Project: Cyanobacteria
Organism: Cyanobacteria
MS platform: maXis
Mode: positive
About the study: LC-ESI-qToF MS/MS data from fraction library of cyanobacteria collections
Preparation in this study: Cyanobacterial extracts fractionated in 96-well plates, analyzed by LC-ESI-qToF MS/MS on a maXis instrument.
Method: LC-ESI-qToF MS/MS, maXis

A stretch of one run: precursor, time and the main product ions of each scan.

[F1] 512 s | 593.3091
461.2439 [62.30] 473.2531 [41.75] 505.2197 [54.77] 533.2565 [98.62] 534.2601 [100.00] 535.2593 [52.71] 545.2405 [42.44] 556.9386 [47.25] 576.2716 [44.50] 591.2794 [45.19]

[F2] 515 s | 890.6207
135.0148 [10.60] 250.1001 [17.37] 355.2783 [10.80] 392.2347 [10.17] 395.2638 [10.80] 505.2975 [15.04] 632.3839 [100.00] 633.3929 [69.92] 634.4119 [21.40] 636.3848 [10.80]

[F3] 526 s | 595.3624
215.1111 [63.33] 295.1955 [56.68] 313.2236 [65.55] 465.2390 [58.91] 522.2896 [100.00] 523.2872 [70.01] 547.3599 [74.46] 549.2916 [60.02] 567.2823 [84.48] 593.2754 [76.69]

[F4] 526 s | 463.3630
178.1272 [54.79] 242.2849 [100.00] 257.2478 [64.31] 263.1259 [51.17] 280.2775 [60.69] 374.2082 [54.79] 384.9995 [47.61] 425.2876 [58.35] 460.2883 [73.83] 461.2324 [61.91]

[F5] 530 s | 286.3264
81.9415 [4.13] 102.0970 [4.21] 131.1599 [4.04] 158.1560 [4.37] 181.0211 [4.37] 195.1327 [4.62] 227.1319 [4.37] 255.1329 [4.29] 284.2940 [100.00]

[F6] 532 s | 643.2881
157.1071 [88.99] 306.2339 [74.38] 432.1800 [78.05] 437.1949 [81.66] 453.0179 [64.61] 509.2667 [65.84] 515.4023 [62.18] 571.2154 [100.00] 624.6382 [62.18] 641.4483 [65.84]

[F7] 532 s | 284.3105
97.1003 [93.18] 102.0913 [84.74] 111.1145 [100.00] 145.0876 [86.42] 153.1336 [83.01] 195.1835 [76.25] 240.9145 [81.33] 242.2539 [81.33] 262.1466 [79.65] 273.7999 [86.42]

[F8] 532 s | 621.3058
476.2294 [23.24] 533.2859 [26.93] 534.2495 [24.23] 547.2203 [20.21] 561.2543 [100.00] 562.2524 [38.05] 563.2566 [30.64] 593.2790 [34.69] 606.2421 [23.90] 619.2667 [21.89]

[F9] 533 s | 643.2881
135.0475 [93.24] 147.0767 [79.64] 234.1506 [81.33] 301.2165 [96.62] 302.2689 [83.06] 320.8649 [88.13] 329.2362 [81.33] 377.1953 [100.00] 571.2145 [88.13] 641.4523 [91.51]

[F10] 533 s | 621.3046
226.9444 [22.14] 233.0100 [18.68] 239.0896 [30.79] 491.7588 [21.80] 529.2174 [19.03] 547.2386 [32.52] 561.2484 [100.00] 562.2589 [46.03] 564.2577 [21.45] 606.2521 [28.38]

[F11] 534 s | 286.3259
106.0847 [13.96] 128.0984 [11.38] 171.0013 [13.44] 173.0138 [15.77] 181.0182 [12.66] 220.9274 [20.42] 250.1564 [12.15] 263.1516 [11.89] 269.9622 [13.69] 284.2953 [100.00]

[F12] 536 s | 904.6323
226.9466 [23.25] 246.1111 [12.29] 295.1032 [9.83] 369.1970 [10.96] 492.2782 [9.27] 505.2636 [10.02] 532.3131 [9.64] 618.3693 [100.00] 619.3805 [27.59] 620.3697 [12.29]

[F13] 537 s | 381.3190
109.1024 [91.02] 123.0122 [73.12] 224.0592 [77.61] 252.1822 [77.61] 255.2191 [100.00] 341.3126 [73.12] 350.2799 [94.00] 351.2901 [77.61] 360.2054 [92.54] 379.3027 [74.63]

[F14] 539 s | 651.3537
215.1057 [15.72] 561.2878 [50.67] 562.2916 [18.42] 589.2808 [100.00] 590.2891 [37.66] 591.2859 [15.18] 592.2836 [37.12] 601.2782 [22.49] 621.3329 [14.09] 649.4202 [18.97]

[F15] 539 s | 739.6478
91.0547 [8.15] 226.9462 [9.48] 282.8602 [7.82] 310.1427 [8.15] 381.2951 [100.00] 382.2979 [31.10] 383.3137 [12.31] 508.3448 [9.99] 649.8361 [8.48] 735.4879 [11.32]

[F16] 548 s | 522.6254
202.9898 [78.96] 231.0578 [87.72] 270.2742 [91.20] 288.9282 [80.71] 320.8581 [78.96] 388.8535 [85.97] 452.7423 [84.23] 479.3211 [77.18] 519.2528 [100.00] 520.2292 [87.72]

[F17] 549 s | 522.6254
76.0537 [78.79] 264.1154 [59.11] 270.3136 [72.70] 320.8539 [62.10] 420.2552 [65.14] 438.2492 [68.19] 474.8958 [60.63] 509.2115 [65.14] 509.5394 [100.00] 519.3940 [69.71]

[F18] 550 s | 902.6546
226.9506 [20.89] 288.9258 [12.92] 395.2421 [11.33] 505.2963 [11.68] 618.3772 [27.95] 619.3854 [13.45] 632.3853 [100.00] 633.3925 [36.65] 634.3975 [17.35] 634.8807 [12.39]

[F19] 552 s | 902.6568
224.1658 [8.80] 225.1735 [10.52] 226.9531 [16.75] 378.1830 [12.84] 506.2804 [8.56] 618.3645 [14.31] 619.3668 [17.72] 632.3874 [100.00] 633.3885 [48.41] 634.3897 [20.78]

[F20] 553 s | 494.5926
226.9459 [61.92] 238.8758 [60.73] 243.2855 [60.73] 270.3121 [95.25] 288.9275 [94.02] 332.1125 [54.75] 381.3027 [100.00] 455.2978 [60.73] 467.4427 [69.04] 491.2545 [60.73]

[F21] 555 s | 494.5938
151.1155 [62.46] 251.8220 [64.97] 270.3015 [58.72] 288.9203 [68.71] 311.1988 [59.99] 356.9201 [76.23] 372.2367 [64.97] 465.8786 [77.47] 476.3629 [59.99] 492.5428 [100.00]

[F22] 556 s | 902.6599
174.9411 [11.51] 226.9471 [28.15] 376.2021 [11.51] 505.2795 [16.85] 618.3760 [31.76] 632.3855 [100.00] 633.3898 [22.39] 634.8801 [14.50] 635.3909 [16.85] 900.5731 [14.71]

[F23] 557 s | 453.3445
200.2026 [56.81] 228.2367 [54.72] 265.1410 [53.66] 307.1838 [51.57] 313.6780 [61.02] 325.8240 [49.45] 340.4039 [53.66] 382.3057 [100.00] 383.3104 [54.72] 388.7811 [55.79]

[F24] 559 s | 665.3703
309.2073 [16.25] 376.2430 [20.15] 377.2393 [14.81] 561.2846 [55.52] 562.2915 [45.68] 575.2996 [15.42] 589.2803 [100.00] 590.2817 [54.92] 591.2916 [33.52] 663.4509 [27.35]

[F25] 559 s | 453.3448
179.0635 [68.90] 181.9406 [88.57] 216.1809 [73.82] 228.2255 [78.74] 228.9802 [83.65] 267.2616 [100.00] 315.8463 [81.99] 412.2713 [72.16] 438.3066 [83.65] 450.2877 [70.50]

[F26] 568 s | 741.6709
200.9473 [8.01] 373.4087 [4.16] 382.3069 [100.00] 383.3099 [26.88] 384.3118 [4.70] 385.2375 [10.17] 433.2802 [4.32] 715.5054 [4.62]

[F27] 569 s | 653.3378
465.2374 [47.40] 503.2418 [100.00] 521.2901 [49.69] 522.2930 [38.72] 523.2976 [46.23] 543.2386 [38.13] 549.2828 [49.13] 566.2838 [53.74] 635.2679 [52.60] 650.3995 [52.01]

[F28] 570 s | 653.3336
226.9545 [57.21] 422.2403 [39.54] 423.2491 [48.84] 503.2467 [43.27] 518.8002 [37.66] 521.2985 [53.01] 549.2859 [100.00] 566.2928 [59.98] 620.4308 [38.14] 651.2899 [46.96]

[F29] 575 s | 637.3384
517.2175 [29.94] 550.2726 [34.30] 559.2710 [100.00] 560.2716 [57.18] 587.2629 [39.62] 588.2659 [27.05] 619.2861 [53.12] 620.2855 [42.35] 634.4011 [72.93] 635.4105 [25.28]

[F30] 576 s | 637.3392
473.2314 [20.45] 549.2829 [16.31] 559.2689 [100.00] 560.2737 [41.08] 561.2720 [12.02] 587.2646 [35.42] 588.2666 [15.97] 619.2908 [59.80] 620.2975 [28.04] 635.4080 [12.29]

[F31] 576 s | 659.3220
158.9556 [51.43] 537.2191 [37.72] 540.2034 [35.43] 599.2678 [100.00] 600.2610 [66.88] 600.2711 [57.14] 609.2324 [36.56] 627.2758 [36.56] 641.2853 [58.27] 642.2810 [98.87]

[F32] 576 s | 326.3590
44.9428 [35.63] 116.1034 [24.15] 144.1393 [25.28] 165.1269 [27.59] 172.1671 [24.15] 174.1917 [25.28] 244.2678 [24.72] 256.2645 [100.00] 257.2676 [43.10] 315.2069 [31.04]

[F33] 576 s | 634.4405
473.2324 [11.21] 503.2405 [13.13] 549.2870 [12.32] 559.2697 [100.00] 560.2740 [35.47] 578.2881 [11.54] 587.2646 [34.50] 588.2601 [10.39] 619.2896 [38.79] 620.2946 [18.79]

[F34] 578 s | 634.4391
239.0903 [13.10] 499.2139 [20.56] 503.2426 [14.76] 549.2809 [19.34] 559.2700 [100.00] 560.2732 [29.17] 578.2869 [14.32] 587.2630 [44.38] 619.2905 [55.81] 620.2903 [17.66]

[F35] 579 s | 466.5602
236.1000 [82.29] 242.2743 [77.45] 314.1895 [72.61] 334.6635 [72.61] 356.8092 [83.88] 357.3582 [83.88] 381.1705 [100.00] 449.2704 [79.04] 464.3195 [87.13] 464.4224 [79.04]

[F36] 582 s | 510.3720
158.9653 [7.86] 188.1019 [8.97] 210.1196 [8.01] 261.8361 [7.69] 438.2689 [8.50] 439.2152 [8.01] 469.1652 [8.50] 471.7812 [8.33] 508.3409 [7.86] 508.5807 [100.00]

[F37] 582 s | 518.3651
184.0243 [75.48] 270.3174 [96.50] 285.2781 [94.76] 341.1278 [73.73] 395.2238 [71.94] 405.3297 [75.48] 479.2678 [86.01] 479.3593 [71.94] 499.8003 [100.00] 516.5379 [77.23]

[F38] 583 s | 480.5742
180.0717 [75.39] 180.2186 [72.14] 226.2209 [83.61] 243.0094 [78.69] 256.2959 [73.77] 302.1159 [78.69] 316.2109 [96.75] 349.1329 [77.07] 457.2589 [72.14] 477.3124 [100.00]

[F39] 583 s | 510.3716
174.0943 [6.66] 227.9514 [6.93] 254.1356 [7.47] 367.1237 [6.66] 390.7934 [6.66] 471.8047 [6.11] 497.7916 [5.98] 506.9497 [6.52] 508.5792 [100.00] 508.8290 [6.93]

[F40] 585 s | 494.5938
226.9488 [100.00] 242.2797 [46.26] 270.3123 [37.76] 288.9205 [39.36] 326.1692 [30.85] 362.9269 [46.79] 378.8176 [34.04] 427.6923 [28.18] 492.3510 [32.97] 492.5484 [42.01]

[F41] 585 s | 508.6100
170.9624 [68.66] 179.0715 [85.09] 270.2797 [91.05] 270.3157 [89.53] 292.1601 [70.12] 306.8841 [100.00] 369.9011 [67.14] 373.2042 [77.60] 439.1754 [67.14] 468.1787 [68.66]

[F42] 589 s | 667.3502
226.9505 [45.97] 421.2400 [44.81] 422.2453 [55.19] 504.2339 [45.39] 521.3040 [52.87] 549.2746 [100.00] 552.2405 [45.97] 566.2903 [89.62] 567.2964 [62.08] 594.2802 [50.00]

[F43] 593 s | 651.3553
158.9646 [44.00] 268.1676 [27.50] 442.1203 [25.00] 476.2292 [40.50] 503.2486 [40.02] 532.3514 [26.51] 559.2635 [100.00] 588.2371 [25.51] 606.2666 [28.01] 649.4282 [33.00]

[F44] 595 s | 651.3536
459.2174 [25.87] 503.2424 [26.35] 549.2861 [41.06] 559.2684 [100.00] 560.2709 [70.15] 561.2764 [36.88] 579.2945 [25.56] 587.2639 [26.84] 633.3016 [48.09] 634.3121 [30.34]

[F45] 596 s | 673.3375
226.9497 [45.95] 521.1956 [39.58] 537.2393 [43.83] 561.2778 [37.46] 599.2595 [71.93] 600.2656 [100.00] 601.2739 [39.15] 602.2731 [37.03] 609.2594 [35.33] 627.2490 [52.35]

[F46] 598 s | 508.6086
212.2341 [73.06] 244.9369 [66.71] 271.3379 [76.24] 284.3213 [80.98] 376.7966 [100.00] 397.2211 [69.89] 441.3244 [68.28] 465.1653 [80.98] 465.3026 [73.06] 468.3859 [76.24]

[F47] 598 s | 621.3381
225.1148 [17.55] 226.9478 [26.15] 447.2608 [18.88] 460.2187 [33.43] 508.0215 [16.89] 533.2434 [19.54] 561.2838 [100.00] 562.2914 [37.40] 593.2791 [21.19] 618.4400 [27.82]

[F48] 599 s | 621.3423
459.2185 [10.06] 460.2222 [12.94] 461.2324 [14.79] 462.2341 [11.04] 506.2249 [7.89] 533.2542 [21.27] 561.2852 [100.00] 562.2870 [50.67] 593.2739 [14.64] 594.2754 [8.17]

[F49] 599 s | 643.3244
158.9633 [81.26] 226.9536 [100.00] 297.1865 [76.57] 311.2937 [79.71] 347.1689 [65.66] 483.9909 [73.43] 512.8517 [67.20] 539.2252 [65.66] 641.2757 [65.66] 641.4402 [76.57]

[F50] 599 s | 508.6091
99.1188 [91.81] 184.8818 [87.75] 226.9554 [81.63] 293.2062 [100.00] 371.1663 [95.95] 374.8924 [75.51] 469.3089 [77.58] 482.8181 [75.51] 490.5369 [79.60] 506.7536 [77.58]

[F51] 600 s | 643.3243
203.1735 [41.83] 226.9507 [100.00] 262.1972 [46.74] 315.3055 [42.64] 317.9297 [45.09] 442.8538 [52.49] 510.8784 [54.94] 539.2310 [54.10] 640.4372 [41.83] 641.4407 [45.90]

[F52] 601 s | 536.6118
190.8746 [7.71] 218.2695 [7.56] 256.2722 [8.03] 262.1907 [7.09] 284.2958 [13.54] 382.4035 [11.18] 476.5229 [7.24] 495.2994 [100.00] 496.2985 [36.06] 497.3022 [9.92]

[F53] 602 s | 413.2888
67.8997 [25.54] 109.0999 [48.41] 125.0022 [26.07] 210.9603 [27.66] 211.8951 [25.54] 371.1568 [26.61] 377.7282 [25.54] 397.3441 [26.07] 410.4680 [100.00] 411.4706 [87.29]

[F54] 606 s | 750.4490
413.2695 [4.27] 577.5056 [6.34] 693.3452 [4.34] 694.3428 [5.44] 695.3503 [5.05] 709.3795 [100.00] 710.3802 [48.93] 711.3793 [49.39] 712.3818 [24.27] 713.3848 [6.99]

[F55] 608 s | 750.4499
577.5105 [4.12] 653.3079 [4.90] 693.3336 [4.51] 709.3796 [100.00] 710.3822 [61.43] 711.3806 [65.28] 712.3796 [29.93] 713.3858 [6.27]

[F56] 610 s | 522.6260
149.1375 [83.09] 184.8898 [100.00] 220.9269 [87.70] 226.9429 [76.94] 267.1653 [76.94] 270.3146 [96.93] 271.3229 [84.63] 320.8667 [86.16] 360.0348 [86.16] 520.3462 [84.63]

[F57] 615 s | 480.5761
228.2676 [94.71] 238.9072 [92.95] 264.8341 [80.71] 391.2272 [80.71] 394.4777 [85.95] 396.0486 [100.00] 434.3625 [82.43] 435.4957 [89.48] 477.2629 [89.48] 478.2752 [87.71]

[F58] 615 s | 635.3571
226.9510 [40.02] 430.9138 [18.94] 461.2308 [21.76] 498.8967 [18.27] 534.2667 [21.76] 561.2874 [100.00] 562.2902 [37.89] 563.2936 [56.15] 564.3091 [24.08] 590.2704 [16.94]

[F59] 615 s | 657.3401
173.1585 [55.15] 182.8952 [52.32] 184.8899 [54.19] 202.9074 [40.18] 216.1025 [40.18] 242.0615 [57.93] 374.2577 [43.91] 539.2391 [100.00] 540.2358 [51.39] 643.8994 [48.59]

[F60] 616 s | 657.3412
226.9506 [59.52] 252.8797 [81.03] 268.2519 [48.78] 398.2452 [46.28] 469.1899 [76.03] 524.8221 [42.15] 539.2397 [67.76] 541.2321 [91.73] 585.2803 [92.56] 586.2941 [100.00]
